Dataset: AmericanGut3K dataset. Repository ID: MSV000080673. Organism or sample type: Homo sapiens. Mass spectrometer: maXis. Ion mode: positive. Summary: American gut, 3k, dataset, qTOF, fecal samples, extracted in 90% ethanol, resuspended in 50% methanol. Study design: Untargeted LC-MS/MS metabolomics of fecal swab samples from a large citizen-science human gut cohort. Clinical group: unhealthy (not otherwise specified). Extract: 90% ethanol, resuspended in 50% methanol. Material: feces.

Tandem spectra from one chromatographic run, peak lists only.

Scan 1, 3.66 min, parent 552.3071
87.0420 11
89.0582 30
102.0661 9
103.0374 100
103.0749 18
124.0796 17
133.0838 28
146.0936 7
147.0968 8
163.0934 10
168.1068 7
177.1097 19
191.0909 9
199.1227 7
206.1183 7
221.1383 9
228.1263 9
235.1156 8
250.1404 13
251.1505 10
323.1685 7
550.3143 7

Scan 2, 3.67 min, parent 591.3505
87.0416 21
89.0584 46
103.0374 100
117.0874 9
124.0798 9
131.0700 9
133.0837 56
147.0624 19
175.0961 10
177.1097 23
191.0886 16
199.1275 11
207.1221 11
221.1377 10
235.1140 15
243.1517 9
302.6789 11
582.8300 18
583.3354 18
585.3152 12
589.3127 18
591.3457 75

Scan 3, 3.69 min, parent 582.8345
87.0419 14
89.0577 31
103.0376 100
103.0740 10
117.0882 7
131.0686 11
133.0836 32
147.0636 30
163.0932 10
173.0776 7
177.1095 21
191.0888 21
195.0903 7
207.1221 7
217.1065 9
221.1374 9
235.1156 16
239.1171 13
250.1383 8
259.1541 8
323.1710 10
411.2208 8

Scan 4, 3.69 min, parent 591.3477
87.0424 17
89.0577 27
103.0368 100
104.0423 10
133.0842 50
147.0636 35
177.1113 14
191.0899 25
195.0879 8
221.1371 9
235.1166 15
239.1146 13
243.1500 14
261.1298 10
283.1413 8
302.6789 12
582.8330 17
583.3427 10
583.8337 8
585.3155 14
589.2953 9
591.3469 72

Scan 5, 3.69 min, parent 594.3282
87.0428 11
89.0587 38
103.0376 100
121.0825 9
124.0793 10
131.0674 9
133.0852 27
147.0628 26
151.0643 8
177.1117 24
191.0888 19
217.1060 7
235.1159 12
261.1318 12
283.1440 10
582.8367 10
583.3367 8
585.8065 8
591.3493 43
591.8467 19
592.3516 14
594.3282 36

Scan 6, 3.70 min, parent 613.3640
87.0427 21
89.0583 33
103.0373 76
124.0771 10
133.0838 43
147.0636 18
151.0667 11
177.1106 40
191.0883 17
199.1248 9
221.1366 16
235.1154 19
239.1182 11
265.1597 10
302.6806 10
324.6892 9
604.8499 24
605.3498 16
607.3285 16
611.3285 24
611.8268 13
613.3622 100

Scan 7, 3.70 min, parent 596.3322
87.0424 21
89.0579 26
103.0370 100
103.0743 9
104.0405 8
117.0896 8
131.0688 12
133.0838 29
147.0626 14
147.0984 9
151.0674 11
173.0789 8
175.0947 9
177.1089 19
184.0988 9
191.0904 12
235.1164 10
250.1438 10
283.1419 10
593.8239 34
594.3257 34
594.8287 11

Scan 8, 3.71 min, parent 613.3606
87.0419 12
89.0581 30
103.0371 72
103.0730 7
133.0849 34
147.0646 17
163.0964 9
177.1091 14
191.0896 9
199.1240 10
221.1370 10
235.1143 10
239.1157 14
261.1316 9
302.6780 7
324.6931 7
604.8438 25
605.3488 13
605.8580 7
607.8257 12
611.3357 8
613.3619 100

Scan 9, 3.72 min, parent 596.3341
87.0422 27
89.0580 38
102.0664 11
103.0370 100
103.0734 14
124.0799 13
133.0827 34
146.0907 9
147.0632 37
161.0949 10
177.1103 21
190.1194 9
191.0901 33
195.0970 10
217.1023 11
221.1357 11
228.1242 18
235.1164 20
250.1421 15
585.3143 11
593.8265 34
594.3229 17

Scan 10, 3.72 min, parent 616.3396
87.0438 17
89.0578 32
103.0366 100
117.0894 13
124.0800 12
131.0680 10
133.0836 46
147.0627 29
151.0644 13
173.0780 11
177.1112 16
207.1194 9
221.1345 12
235.1175 23
261.1306 12
475.9976 9
604.8434 18
607.3293 15
613.3599 77
613.8600 35
614.3655 30
616.3407 71

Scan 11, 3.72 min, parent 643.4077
80.0543 18
89.0582 92
103.0394 35
133.0850 82
134.0840 10
177.1061 26
178.1134 12
210.1130 16
221.1361 19
296.1880 10
309.1986 10
353.2133 13
611.3251 11
634.8933 40
635.3927 32
635.9046 15
637.3643 23
640.3286 100
640.8293 54
641.3268 22
641.8273 11
643.4079 68

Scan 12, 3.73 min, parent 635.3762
80.0546 6
87.0426 9
89.0579 30
103.0367 53
133.0839 49
147.0618 11
177.1102 22
191.0882 18
195.0906 7
199.1238 9
207.1138 6
221.1391 13
235.1154 14
239.1171 7
265.1641 7
302.6809 7
626.8646 23
627.3625 9
629.3383 11
633.3404 15
633.8458 9
635.3762 100
